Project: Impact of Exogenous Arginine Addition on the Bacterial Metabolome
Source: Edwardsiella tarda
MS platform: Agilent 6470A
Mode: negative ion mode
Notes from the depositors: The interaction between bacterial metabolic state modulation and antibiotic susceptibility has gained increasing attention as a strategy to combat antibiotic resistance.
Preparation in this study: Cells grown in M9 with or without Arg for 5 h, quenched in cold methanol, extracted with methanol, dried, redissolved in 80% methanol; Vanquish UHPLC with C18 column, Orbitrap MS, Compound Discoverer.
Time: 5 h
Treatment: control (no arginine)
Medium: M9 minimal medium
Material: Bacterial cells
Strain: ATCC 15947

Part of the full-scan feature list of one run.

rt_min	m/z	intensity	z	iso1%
5.91	285.0160	1.8e6	-	-
5.92	336.9920	4.1e6	-	-
5.92	248.9788	3.7e6	-	-
5.92	334.9950	3.4e6	-	-
5.92	271.0006	3.4e6	-	-
5.92	353.0234	3.3e6	-	-
5.92	116.9944	3.1e6	-	-
5.92	205.0083	2.5e6	-	-
5.92	445.0309	2.4e6	-	-
5.92	319.0379	2.3e6	-	-
5.92	190.9925	2.2e6	-	-
5.92	164.9958	2.1e6	-	-
5.92	315.0267	2.0e6	-	-
5.92	395.0335	1.7e6	-	-
5.92	185.0020	1.6e6	-	-
5.92	173.0236	1.5e6	-	-
5.92	411.1896	1.5e6	-	-
5.92	427.0398	1.5e6	-	-
5.92	173.0019	1.5e6	-	-
5.92	295.0192	1.4e6	-	-
5.92	132.9894	1.2e6	-	-
5.92	279.0254	9.4e5	-	-
5.92	151.0001	9.1e5	-	-
5.92	496.9370	9.1e5	-	-
5.92	267.0255	9.0e5	-	-
5.92	324.0164	8.8e5	-	-
5.92	409.0486	7.4e5	-	-
5.93	337.0288	4.8e6	-	-
5.93	189.0161	4.5e6	-	-
5.93	321.0166	3.8e6	-	-
5.93	220.9835	3.7e6	-	-
5.93	214.9929	3.6e6	-	-
5.93	381.0176	3.3e6	-	-
5.93	671.3991	3.1e6	1	35
5.93	208.0948	3.0e6	-	-
5.93	234.9991	2.9e6	-	-
5.93	339.1032	2.5e6	-	-
5.93	348.0507	2.5e6	-	-
5.93	219.0040	2.1e6	-	-
5.93	193.0838	2.0e6	-	-
5.93	307.0771	2.0e6	-	-
5.93	335.0327	1.8e6	-	-
5.93	260.9798	1.7e6	-	-
5.93	428.2049	1.6e6	-	-
5.93	347.0323	1.6e6	-	-
5.93	237.0348	1.4e6	-	-
5.93	301.0596	1.1e6	-	-
5.93	465.0375	9.0e5	-	-
5.93	140.9945	9.0e5	-	-
5.93	375.0643	8.4e5	-	-
5.93	122.0315	8.2e5	-	-
5.93	154.0499	8.0e5	-	-
5.93	245.0205	7.1e5	-	-
5.94	178.0500	4.7e6	-	-
5.94	231.0044	3.4e6	-	-
5.94	232.9837	2.7e6	-	-
5.94	217.1075	1.2e6	-	-
5.94	224.9786	8.9e5	-	-
5.94	395.2195	6.2e5	-	-
5.95	188.0709	4.8e6	-	-
5.95	212.0536	2.7e6	-	-
5.95	260.9961	2.6e6	-	-
5.95	331.0363	1.8e6	-	-
5.95	225.1126	1.1e6	-	-
5.95	246.0378	1.1e6	-	-
5.95	820.4112	1.1e6	-	-
5.96	228.9894	5.3e6	-	-
5.96	224.9948	4.2e6	-	-
5.96	367.0017	3.9e6	-	-
5.96	137.0595	3.5e6	-	-
5.96	304.9860	3.1e6	-	-
5.96	265.0100	2.4e6	-	-
5.96	227.0741	2.4e6	-	-
5.96	322.0879	2.1e6	-	-
5.96	243.0051	1.7e6	-	-
5.96	256.0587	1.5e6	-	-
5.96	399.1782	1.4e6	-	-
5.96	146.9374	1.3e6	-	-
5.96	213.0136	1.2e6	-	-
5.96	280.0410	1.1e6	-	-
5.96	237.0146	1.1e6	-	-
5.96	173.1172	9.7e5	-	-
5.96	296.9804	8.7e5	-	-
5.96	322.9771	7.7e5	-	-
5.97	282.1319	1.6e6	-	-
5.97	562.2878	1.4e6	-	-
5.97	179.0115	1.1e6	-	-
5.97	313.1189	7.0e5	-	-
5.99	258.1707	1.1e6	-	-
5.99	235.0191	1.1e6	-	-
6.00	382.1631	1.2e6	-	-
6.00	237.0613	7.4e5	-	-
6.01	179.0340	5.0e6	-	-
6.01	218.9859	4.7e6	-	-
6.01	245.0018	3.6e6	-	-
6.01	208.9834	2.5e6	-	-
6.01	150.0007	2.4e6	-	-
6.01	247.0209	1.8e6	-	-
6.01	521.2628	1.3e6	-	-
6.01	222.9499	7.3e5	-	-
